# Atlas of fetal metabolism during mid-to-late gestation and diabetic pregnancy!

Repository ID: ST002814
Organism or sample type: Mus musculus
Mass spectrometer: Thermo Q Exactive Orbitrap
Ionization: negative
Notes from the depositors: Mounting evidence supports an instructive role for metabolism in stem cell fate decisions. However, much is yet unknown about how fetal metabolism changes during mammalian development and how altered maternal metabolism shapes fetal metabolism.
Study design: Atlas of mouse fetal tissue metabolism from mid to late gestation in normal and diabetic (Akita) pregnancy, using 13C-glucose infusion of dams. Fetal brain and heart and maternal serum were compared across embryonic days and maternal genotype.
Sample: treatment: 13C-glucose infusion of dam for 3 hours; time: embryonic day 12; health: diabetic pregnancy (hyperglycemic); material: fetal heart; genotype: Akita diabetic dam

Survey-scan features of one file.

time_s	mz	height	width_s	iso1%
1394	118.007	1.4e4	274	-
1394	235.952	1.1e4	68	-
1394	219.137	7.2e3	35	-
1398	94.969	1.0e4	180	-
1398	126.903	1.0e4	96	-
1401	398.019	1.9e4	150	-
1401	95.012	7.8e3	40	-
1405	200.910	1.1e4	79	-
1405	145.982	8.1e3	34	-
1408	182.990	8.0e4	112	-
1408	186.932	2.8e4	139	-
1412	184.952	2.4e4	64	-
1412	128.070	1.0e4	335	-
1412	136.039	9.0e3	86	-
1412	146.986	8.2e3	115	-
1415	373.980	1.1e4	192	-
1415	198.076	7.2e3	18	-
1419	114.935	5.5e4	163	-
1419	166.031	1.9e4	47	-
1419	135.028	7.7e3	75	-
1423	182.937	7.8e4	25	-
1423	336.897	1.0e4	147	-
1423	411.088	8.0e3	50	-
1426	184.937	7.7e4	146	-
1426	183.028	4.9e4	36	-
1426	226.925	1.1e4	136	-
1426	156.011	8.1e3	196	-
1426	168.101	8.1e3	119	-
1430	240.903	7.6e3	47	-
1430	105.018	7.2e3	47	-
1434	139.936	4.4e4	136	-
1434	396.024	3.9e4	157	-
1434	224.929	2.9e4	132	-
1434	251.031	1.1e4	54	-
1434	280.902	8.5e3	86	-
1434	257.924	8.2e3	72	-
1434	282.279	7.7e3	93	-
1434	255.039	7.4e3	65	-
1437	167.052	2.1e4	84	-
1437	141.936	1.5e4	108	-
1437	135.961	8.9e3	119	-
1441	182.995	2.1e4	40	-
1441	242.102	9.6e3	85	-
1441	343.062	9.2e3	68	-
1441	198.076	8.0e3	72	-
1445	298.912	3.3e4	189	-
1445	182.980	2.7e4	22	-
1445	184.953	2.1e4	25	-
1445	109.940	1.4e4	133	-
1445	77.013	1.4e4	61	-
1445	124.006	8.7e3	125	-
1445	292.897	7.5e3	47	-
1448	182.955	7.6e4	175	-
1448	182.930	4.0e4	140	-
1448	182.946	2.3e4	25	-
1448	166.065	1.8e4	352	-
1448	166.039	1.0e4	68	-
1448	139.075	8.3e3	122	-
1448	179.070	7.3e3	108	-
1452	182.896	4.9e4	72	-
1452	374.042	1.6e4	157	-
1452	312.144	8.2e3	79	-
1452	242.960	7.0e3	36	-
1455	182.898	4.9e4	32	-
1455	183.031	3.8e4	14	-
1455	167.052	2.1e4	21	-
1455	248.581	1.1e4	258	-
1455	136.941	1.1e4	130	-
1455	275.091	9.3e3	136	-
1455	470.007	8.5e3	128	-
1455	126.091	8.4e3	29	-
1459	182.942	1.8e4	240	-
1459	165.996	1.4e4	83	-
1459	138.942	9.7e3	83	-
1459	199.144	8.5e3	140	-
1459	179.987	7.7e3	39	-
1459	412.985	7.6e3	118	-
1459	137.026	7.1e3	47	-
1462	392.030	1.2e4	227	-
1462	297.916	8.7e3	93	-
1466	183.027	5.5e4	22	-
1466	184.951	2.5e4	97	-
1466	185.026	1.8e4	121	-
1466	155.089	1.3e4	261	-
1466	299.098	1.0e4	122	-
1466	309.170	8.8e3	122	-
1466	387.184	8.0e3	90	-
1469	360.887	1.0e4	114	-
1469	187.132	8.6e3	241	-
1469	258.112	8.2e3	104	-
1469	86.031	7.2e3	43	-
1473	213.148	8.9e3	161	-
1473	298.155	8.8e3	39	-
1473	215.164	7.5e3	47	-
1477	182.935	8.6e4	79	-
1477	184.932	3.0e4	43	-
1477	276.931	2.3e4	186	-
1477	166.059	1.7e4	89	-
1477	241.143	9.5e3	83	-
1477	154.049	7.5e3	68	-
1477	194.081	7.0e3	14	-
1480	182.955	8.1e4	159	-
1480	164.982	1.2e4	227	-
1484	167.052	1.9e4	32	-
1484	182.926	1.0e4	47	-
1484	104.998	9.4e3	252	-
1484	267.108	9.3e3	157	-
1484	200.910	8.2e3	40	-
1487	182.974	3.1e4	142	-
1487	175.075	8.7e3	43	-
1487	195.101	8.3e3	89	-
1487	241.180	7.7e3	65	-
1491	182.937	6.9e4	36	-
1491	186.517	1.2e4	150	-
1491	267.232	8.3e3	40	-
1491	225.076	7.9e3	115	-
1495	166.078	2.2e4	86	-
1495	166.031	2.1e4	50	-
1495	155.033	8.5e3	161	-
1495	255.039	7.5e3	29	-
1498	258.920	2.7e4	168	-
1498	491.988	1.1e4	171	-
1498	172.060	9.9e3	104	-
1498	237.117	7.1e3	18	-
1502	79.955	3.0e4	163	-
1502	77.013	1.7e4	110	-
1502	136.039	7.5e3	22	-
1506	182.978	1.7e4	14	-
1506	221.117	8.0e3	79	-
1509	288.057	1.0e4	252	-
1509	194.117	8.6e3	154	-
1513	110.059	8.8e3	146	-
1516	182.946	3.1e4	50	-
1516	166.039	1.2e4	42	-
1516	167.106	8.9e3	125	-
1516	97.028	8.6e3	51	-
1516	194.081	7.6e3	70	-
1520	182.993	2.9e4	25	-
1520	184.943	8.8e3	42	-
1520	282.279	7.3e3	25	-
1520	166.068	7.2e3	24	-
1520	420.168	7.2e3	82	-
1523	79.955	3.2e4	28	-
1527	208.097	9.8e3	227	-
1531	182.898	4.4e4	17	-
1531	167.052	2.4e4	43	-
1534	166.064	1.9e4	57	-
1534	171.121	8.9e3	109	-
1534	240.123	7.5e3	42	-
1534	201.112	7.1e3	161	-
1537	123.043	7.3e3	74	-
1541	118.903	7.6e3	153	-
1544	219.209	7.1e3	106	-
1544	632.253	7.1e3	32	-
1548	166.076	2.7e4	89	-
1548	167.052	2.2e4	25	-
1548	181.085	7.7e3	117	-
1551	106.039	1.2e5	14	-
1551	166.060	2.4e4	85	-
1551	184.926	9.3e3	94	-
1551	166.082	8.9e3	60	-
1551	488.875	8.5e3	63	-
1555	182.896	5.3e4	21	-
1555	166.064	2.0e4	25	-
1555	88.047	8.9e3	248	-
1559	408.168	8.8e3	150	-
1559	253.143	7.9e3	73	-
1562	294.178	1.0e4	251	-
1562	139.038	7.7e3	49	-
1565	356.100	7.4e3	28	-
1565	461.157	7.3e3	24	-
1565	398.132	7.2e3	24	-
1565	219.138	7.2e3	90	-
1569	166.029	2.9e4	262	-
1569	199.144	7.7e3	35	-
1573	167.052	2.2e4	28	-
1573	237.133	1.2e4	42	-
1573	139.075	7.3e3	53	-
1576	183.029	6.2e4	45	-
1576	166.064	1.6e4	35	-
1576	213.148	9.5e3	42	-
1576	309.170	7.6e3	25	-
1579	184.951	2.6e4	169	-
1579	180.102	8.8e3	197	-
1583	182.998	2.5e4	49	-
1583	207.112	8.0e3	21	-
1587	182.996	3.4e4	94	-
1587	454.173	9.3e3	25	-
1590	182.956	8.9e4	45	-
1590	198.076	7.3e3	49	-
1593	182.980	2.3e4	56	-
1593	154.049	8.8e3	24	-
1593	267.108	8.0e3	66	-
1593	371.973	7.3e3	63	-
1597	116.905	7.4e3	24	-
1601	166.038	1.1e4	38	-
1601	244.118	7.5e3	45	-
1604	412.985	9.4e3	102	-
1607	182.955	8.5e4	140	-
1607	167.052	2.1e4	24	-
